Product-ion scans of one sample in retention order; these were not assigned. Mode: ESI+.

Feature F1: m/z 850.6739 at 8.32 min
m/z, relative abundance
184.073, 1821
623.503, 289
688.632, 187
747.480, 135
791.613, 255
803.980, 146
806.567, 5961
806.652, 983
850.669, 9999

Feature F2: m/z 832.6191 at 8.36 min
m/z, relative abundance
184.073, 994
627.530, 248
649.517, 1377
669.618, 2508
691.608, 203
751.528, 227
773.511, 1355
789.580, 414
810.603, 9999

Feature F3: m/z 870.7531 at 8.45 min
m/z, relative abundance
184.072, 1244
783.569, 270
794.690, 212
812.618, 355
815.699, 1979
852.681, 9999
870.748, 3442

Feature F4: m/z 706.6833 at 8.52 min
m/z, relative abundance
59.062, 2116
264.268, 203
369.352, 352
370.355, 295
495.266, 292
551.334, 334
604.602, 121
607.390, 420
630.613, 355
654.642, 154
662.648, 132
663.454, 1077
670.611, 2228
680.546, 154
680.576, 201
680.667, 3208
704.410, 148
706.683, 9999

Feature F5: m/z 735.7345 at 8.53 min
m/z, relative abundance
88.113, 1780
147.117, 296
161.132, 345
184.073, 379
233.227, 238
243.210, 398
257.226, 219
264.266, 370
287.272, 226
301.214, 393
319.226, 728
369.351, 9999
604.502, 231
630.619, 1127
648.627, 442
687.570, 1402
722.607, 6108
735.733, 5859

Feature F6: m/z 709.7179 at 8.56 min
m/z, relative abundance
88.113, 369
161.131, 274
175.148, 236
243.210, 348
259.245, 226
273.257, 212
277.215, 395
295.226, 648
339.288, 262
367.325, 329
369.351, 9999
630.608, 255
631.575, 449
663.570, 944
666.590, 450
680.604, 221
698.610, 4274
709.718, 1017

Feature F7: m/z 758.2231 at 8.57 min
m/z, relative abundance
149.044, 99
184.072, 139
221.084, 141
225.042, 118
239.094, 232
281.051, 511
299.061, 1335
341.017, 213
344.976, 102
355.070, 518
359.028, 567
369.350, 75
415.035, 509
429.088, 883
503.107, 1404
727.564, 420
746.604, 81
758.220, 9999

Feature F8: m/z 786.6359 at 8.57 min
m/z, relative abundance
167.055, 310
184.073, 4381
225.043, 650
239.094, 830
281.052, 276
285.011, 397
299.062, 5172
343.000, 205
344.976, 872
355.070, 1355
359.028, 3303
415.036, 1838
418.995, 212
429.087, 1681
503.108, 2411
645.614, 930
758.220, 9999
758.568, 894

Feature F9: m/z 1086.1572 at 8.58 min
m/z, relative abundance
184.072, 2374
645.616, 308
727.565, 380
758.221, 866
786.256, 711
786.601, 4855
829.554, 446
829.705, 9999
965.024, 310
1053.097, 550
1069.120, 357
1086.144, 674

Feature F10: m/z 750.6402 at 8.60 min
m/z, relative abundance
88.112, 240
203.177, 198
319.229, 244
335.215, 197
369.352, 2335
370.357, 227
613.457, 191
687.560, 162
687.583, 162
703.572, 1855
726.601, 166
726.642, 919
727.560, 194
739.555, 760
739.581, 217
739.639, 2395
743.542, 7363
750.641, 9999

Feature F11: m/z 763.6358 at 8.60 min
m/z, relative abundance
59.062, 1091
184.072, 387
299.063, 244
300.064, 211
301.059, 419
302.058, 227
303.059, 216
369.352, 679
432.090, 263
507.104, 197
508.105, 248
703.564, 454
739.576, 355
739.642, 533
743.544, 1284
750.559, 815
750.642, 3723
763.633, 9999

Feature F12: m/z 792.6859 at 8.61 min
m/z, relative abundance
88.113, 1366
184.072, 665
300.063, 427
301.058, 669
361.029, 485
369.352, 341
493.391, 400
506.107, 330
703.576, 347
743.551, 535
750.557, 511
750.618, 637
750.647, 1107
763.182, 1254
763.219, 3581
763.634, 9999
764.202, 4240
792.684, 4663

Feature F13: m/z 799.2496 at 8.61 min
m/z, relative abundance
59.062, 1462
184.072, 184
300.064, 109
361.025, 111
391.286, 144
493.392, 267
603.535, 135
743.542, 165
750.588, 134
750.630, 202
763.168, 128
763.220, 663
763.632, 1583
764.180, 248
764.215, 538
792.602, 192
792.681, 1731
799.251, 9999

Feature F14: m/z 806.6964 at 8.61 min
m/z, relative abundance
102.127, 248
184.073, 953
750.642, 249
763.633, 611
764.185, 352
792.675, 1020
799.250, 9999
799.624, 212
806.695, 405

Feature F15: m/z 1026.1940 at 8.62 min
m/z, relative abundance
184.072, 131
239.094, 314
534.971, 152
594.936, 194
608.991, 278
683.010, 244
728.925, 482
742.976, 630
799.251, 243
806.570, 369
816.994, 1100
831.045, 442
844.681, 1084
905.064, 2497
923.076, 346
993.137, 3069
1009.169, 945
1026.195, 9999

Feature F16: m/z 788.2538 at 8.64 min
m/z, relative abundance
88.113, 182
184.073, 3670
185.077, 263
431.085, 101
506.104, 104
605.515, 129
647.626, 92
761.225, 2562
761.582, 197
768.549, 298
768.587, 671
768.683, 564
788.254, 9999

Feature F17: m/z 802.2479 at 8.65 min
m/z, relative abundance
59.062, 1121
184.073, 3411
761.224, 373
786.090, 192
787.607, 646
788.253, 4454
788.617, 9509
802.250, 9999

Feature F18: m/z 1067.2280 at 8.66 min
m/z, relative abundance
59.062, 291
491.381, 449
493.390, 337
577.514, 241
601.521, 1404
613.485, 1295
615.503, 1185
771.620, 947
802.263, 832
802.674, 939
877.742, 253
895.742, 2308
930.597, 237
930.632, 295
930.687, 878
930.778, 9999
930.834, 584
1067.219, 2519

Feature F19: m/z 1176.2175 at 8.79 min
m/z, relative abundance
239.095, 258
534.974, 227
725.546, 869
737.618, 3437
742.975, 407
802.940, 389
876.962, 876
891.013, 497
965.032, 2627
983.041, 329
1039.058, 332
1053.102, 5947
1069.134, 6811
1071.116, 1057
1127.120, 270
1141.169, 442
1159.186, 1814
1176.211, 9999

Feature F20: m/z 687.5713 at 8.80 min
m/z, relative abundance
369.352, 1023
439.281, 214
589.376, 324
645.443, 9999
645.581, 261
687.574, 1882

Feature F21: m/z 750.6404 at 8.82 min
m/z, relative abundance
88.112, 148
147.117, 52
161.130, 61
319.229, 55
359.219, 90
369.351, 1023
397.383, 117
702.551, 100
705.488, 68
709.367, 208
727.564, 2230
743.539, 2341
743.662, 94
750.639, 9999

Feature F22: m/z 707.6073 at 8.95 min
m/z, relative abundance
59.062, 873
341.307, 1927
367.338, 820
368.340, 668
383.308, 621
409.331, 866
607.567, 3994
612.603, 1192
647.462, 2519
647.558, 9999
648.536, 613
664.652, 4445
665.455, 1174
682.584, 559
682.608, 1328
682.672, 6044
690.724, 1266
707.617, 2247

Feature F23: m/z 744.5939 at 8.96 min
m/z, relative abundance
184.070, 215
197.080, 414
310.307, 245
357.202, 998
369.352, 1528
370.354, 270
603.534, 238
607.565, 352
647.559, 500
664.668, 569
682.671, 464
707.613, 472
725.546, 9999
725.637, 247
727.568, 468
744.592, 2844

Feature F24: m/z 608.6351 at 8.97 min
m/z, relative abundance
268.297, 2536
268.318, 801
286.313, 322
340.364, 1053
573.594, 607
590.594, 154
590.629, 1673
608.634, 9999

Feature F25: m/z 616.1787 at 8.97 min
m/z, relative abundance
268.299, 3855
286.307, 483
340.357, 848
557.172, 918
557.195, 367
590.623, 2793
591.618, 252
608.584, 768
608.637, 9062
616.172, 9999

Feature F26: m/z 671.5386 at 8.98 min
m/z, relative abundance
252.267, 602
264.268, 6406
282.280, 887
602.621, 235
614.627, 1058
632.634, 9999
650.471, 341
650.643, 1380
671.538, 2256

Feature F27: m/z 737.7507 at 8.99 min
m/z, relative abundance
88.112, 1826
383.366, 421
384.371, 671
409.333, 212
411.344, 208
632.632, 773
650.645, 345
672.530, 204
672.627, 9999
708.613, 728
708.699, 1842
737.750, 5078

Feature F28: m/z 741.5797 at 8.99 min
m/z, relative abundance
264.268, 707
369.349, 359
383.372, 805
384.368, 881
575.495, 1072
579.528, 425
632.636, 2340
650.635, 424
672.627, 9999
708.499, 442
708.692, 1996
720.531, 390
737.548, 1306
737.629, 1656
737.684, 435
737.752, 6352
738.045, 508
741.583, 6503

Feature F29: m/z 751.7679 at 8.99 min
m/z, relative abundance
102.128, 1594
359.221, 1426
383.371, 505
384.373, 453
579.530, 452
632.633, 1774
650.643, 478
672.629, 4470
708.687, 856
710.388, 3000
711.397, 710
737.575, 860
737.624, 682
737.650, 732
737.750, 3303
741.585, 9999
741.669, 976
751.763, 1741

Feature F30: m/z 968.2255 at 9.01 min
m/z, relative abundance
299.061, 238
627.459, 228
683.000, 258
832.238, 1955
847.113, 324
880.694, 340
909.716, 9999
933.167, 399
935.185, 240
966.231, 1105
966.583, 363
968.224, 1623

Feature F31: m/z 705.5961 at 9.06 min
m/z, relative abundance
59.063, 2715
59.086, 220
184.070, 259
337.227, 701
369.353, 550
370.356, 735
383.333, 2805
384.339, 1123
705.590, 9999

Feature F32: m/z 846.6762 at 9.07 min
m/z, relative abundance
184.072, 1431
356.070, 235
357.068, 438
358.067, 396
759.570, 485
788.610, 214
836.233, 239
836.623, 231
837.223, 9999
837.622, 767
837.679, 263

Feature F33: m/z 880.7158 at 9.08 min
m/z, relative abundance
184.073, 1308
787.606, 132
846.692, 277
873.718, 131
874.267, 6474
874.722, 508
880.715, 9999

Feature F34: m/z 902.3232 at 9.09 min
m/z, relative abundance
88.113, 1037
184.073, 768
575.506, 600
605.478, 259
629.476, 424
867.718, 589
874.263, 1496
874.716, 231
880.550, 215
880.714, 9999
885.730, 210
902.320, 2683

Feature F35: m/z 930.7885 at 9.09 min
m/z, relative abundance
293.212, 740
575.503, 441
577.518, 933
603.535, 2223
605.480, 190
629.481, 808
631.493, 6157
633.508, 407
639.503, 212
657.509, 253
867.727, 282
877.722, 221
880.719, 1496
895.736, 565
902.321, 1203
902.740, 2868
913.750, 713
930.777, 9999

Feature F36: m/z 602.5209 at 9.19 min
m/z, relative abundance
74.104, 393
88.113, 6791
212.119, 3549
602.520, 9999

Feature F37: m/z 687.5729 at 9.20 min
m/z, relative abundance
319.225, 524
369.352, 419
383.331, 9999
387.366, 291
411.346, 848
439.378, 887
467.410, 1638
495.447, 253
523.474, 540
551.504, 453
684.543, 284
684.616, 3664
687.571, 8144

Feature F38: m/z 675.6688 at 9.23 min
m/z, relative abundance
360.353, 3403
640.629, 9999
675.667, 1189

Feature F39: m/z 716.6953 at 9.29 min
m/z, relative abundance
59.062, 1647
343.224, 682
369.349, 272
642.632, 230
703.557, 235
703.698, 1395
711.569, 9999
716.694, 3181

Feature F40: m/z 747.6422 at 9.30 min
m/z, relative abundance
59.062, 1694
184.071, 970
343.228, 478
369.352, 2927
395.368, 406
413.371, 498
640.634, 826
641.629, 743
671.575, 599
703.699, 1617
711.564, 9999
716.613, 437
716.642, 644
716.690, 4279
716.724, 556
734.557, 5322
734.644, 8407
747.643, 6562

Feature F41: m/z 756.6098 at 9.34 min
m/z, relative abundance
184.073, 353
337.242, 387
355.252, 1448
366.141, 141
369.352, 537
373.263, 928
397.296, 167
415.306, 212
416.307, 167
463.375, 145
696.586, 3020
714.601, 157
736.651, 471
745.493, 179
745.569, 129
745.629, 1968
745.732, 1361
756.609, 9999

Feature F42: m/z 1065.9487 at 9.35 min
m/z, relative abundance
149.023, 726
167.032, 243
184.072, 281
279.161, 369
355.252, 1461
360.350, 207
369.352, 341
373.263, 778
391.285, 4555
397.311, 210
415.301, 235
640.630, 3364
641.587, 216
675.668, 1000
696.589, 3032
745.627, 809
756.610, 9999
1065.951, 598

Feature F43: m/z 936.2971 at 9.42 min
m/z, relative abundance
575.501, 104
911.254, 99
917.742, 95
919.746, 595
934.293, 3872
934.741, 238
936.295, 9999

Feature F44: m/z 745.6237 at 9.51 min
m/z, relative abundance
59.062, 1029
341.211, 830
709.552, 9477
709.629, 565
745.627, 9999

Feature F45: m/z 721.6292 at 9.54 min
m/z, relative abundance
59.062, 967
317.209, 1257
369.353, 210
580.534, 212
685.552, 9999
721.625, 7704

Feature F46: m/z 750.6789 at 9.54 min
m/z, relative abundance
88.112, 2207
317.205, 105
451.225, 98
685.552, 1900
685.651, 105
721.477, 806
721.553, 210
721.624, 4270
748.278, 106
750.673, 9999

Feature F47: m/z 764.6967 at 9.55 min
m/z, relative abundance
102.129, 742
184.072, 294
493.423, 759
519.443, 252
521.445, 320
521.463, 263
575.506, 475
579.527, 295
617.187, 442
685.552, 598
721.620, 1348
750.559, 3493
750.674, 9999

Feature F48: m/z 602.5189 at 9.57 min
m/z, relative abundance
88.112, 5034
212.109, 1285
212.127, 593
441.318, 1284
602.512, 9999

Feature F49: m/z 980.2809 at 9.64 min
m/z, relative abundance
221.084, 279
225.043, 123
239.095, 269
281.052, 507
295.103, 204
299.063, 850
341.019, 243
355.071, 1288
359.029, 418
369.123, 147
415.038, 344
429.090, 2005
503.109, 1714
725.165, 75
963.255, 312
963.732, 561
977.134, 134
980.279, 9999

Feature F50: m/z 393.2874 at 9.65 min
m/z, relative abundance
71.089, 244
121.037, 372
149.023, 2113
150.028, 1752
151.029, 1507
167.038, 340
168.039, 219
169.040, 293
195.016, 315
219.049, 278
279.091, 408
383.251, 221
383.331, 9999
383.376, 426
393.292, 1741

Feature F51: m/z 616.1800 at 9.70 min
m/z, relative abundance
102.133, 128
149.023, 1568
165.090, 931
167.033, 245
175.112, 188
191.069, 384
201.129, 202
209.079, 137
279.157, 634
391.283, 1621
429.241, 262
429.272, 197
429.326, 590
429.371, 2563
429.400, 590
557.129, 224
557.164, 1594
616.178, 9999

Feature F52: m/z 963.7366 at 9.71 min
m/z, relative abundance
291.228, 748
491.414, 734
493.425, 596
517.424, 343
519.441, 376
575.501, 523
601.516, 841
626.516, 344
655.489, 575
758.574, 901
782.567, 2497
787.606, 420
790.630, 851
790.688, 3733
845.530, 431
845.662, 8764
845.746, 1127
963.740, 9999

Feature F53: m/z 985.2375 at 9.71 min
m/z, relative abundance
291.233, 980
299.064, 552
300.062, 507
301.060, 537
430.089, 465
431.085, 776
432.088, 680
505.107, 669
506.106, 570
507.103, 488
601.516, 481
655.497, 866
782.569, 845
790.694, 1075
845.663, 3746
845.740, 578
946.764, 519
963.741, 9999

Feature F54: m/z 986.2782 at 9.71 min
m/z, relative abundance
299.058, 2901
300.060, 3271
301.061, 3568
356.072, 2215
357.070, 3376
359.060, 2006
430.089, 2373
431.090, 5008
432.087, 4096
433.085, 2932
505.103, 3771
506.100, 3476
507.107, 3771
508.106, 2225
845.658, 5909
963.730, 9999
963.782, 2524
968.253, 2034

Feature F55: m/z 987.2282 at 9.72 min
m/z, relative abundance
299.068, 382
301.056, 549
357.067, 715
358.068, 352
359.070, 448
431.090, 1152
432.082, 758
433.088, 590
434.082, 650
504.107, 354
505.106, 668
506.105, 785
507.109, 492
641.513, 359
845.628, 413
963.739, 1381
985.269, 9999
985.714, 6784

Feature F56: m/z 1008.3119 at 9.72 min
m/z, relative abundance
431.092, 475
507.099, 542
963.735, 1415
983.091, 256
985.266, 4082
985.708, 1372
985.745, 257
986.257, 8476
986.670, 455
986.714, 4836
986.840, 360
986.872, 734
987.239, 9999
987.682, 595
987.715, 2820
987.767, 503
987.796, 859
1008.314, 8261

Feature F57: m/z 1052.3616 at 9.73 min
m/z, relative abundance
88.113, 2473
985.276, 881
985.301, 1082
985.707, 1020
986.256, 2149
986.287, 2474
986.708, 2722
987.235, 5151
987.279, 1671
987.717, 2275
987.800, 1485
1008.279, 1267
1008.317, 9320
1008.812, 1032
1008.875, 970
1050.355, 4724
1050.394, 1405
1052.355, 9999

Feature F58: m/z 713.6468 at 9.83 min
m/z, relative abundance
165.091, 467
177.091, 790
247.244, 444
301.140, 665
321.239, 1183
321.262, 398
344.223, 823
367.344, 425
369.353, 3656
369.375, 1069
413.266, 5971
429.373, 2556
429.407, 418
678.663, 999
689.514, 636
689.582, 9999
689.618, 1007
713.650, 5744

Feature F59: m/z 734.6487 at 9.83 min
m/z, relative abundance
184.073, 890
321.240, 361
343.223, 197
344.228, 385
345.230, 217
369.353, 1200
413.259, 1399
428.369, 176
429.372, 1841
672.120, 248
689.576, 2998
689.616, 307
713.479, 283
713.578, 7861
713.634, 2462
713.696, 255
714.265, 454
734.646, 9999

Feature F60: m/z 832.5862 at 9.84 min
m/z, relative abundance
184.073, 1708
355.070, 262
535.463, 322
625.510, 304
649.513, 302
689.584, 470
713.576, 974
713.656, 234
734.566, 647
734.647, 1767
749.510, 522
773.504, 338
808.585, 9999
808.716, 335
832.582, 3156

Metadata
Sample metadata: run type: pooled QC
Study: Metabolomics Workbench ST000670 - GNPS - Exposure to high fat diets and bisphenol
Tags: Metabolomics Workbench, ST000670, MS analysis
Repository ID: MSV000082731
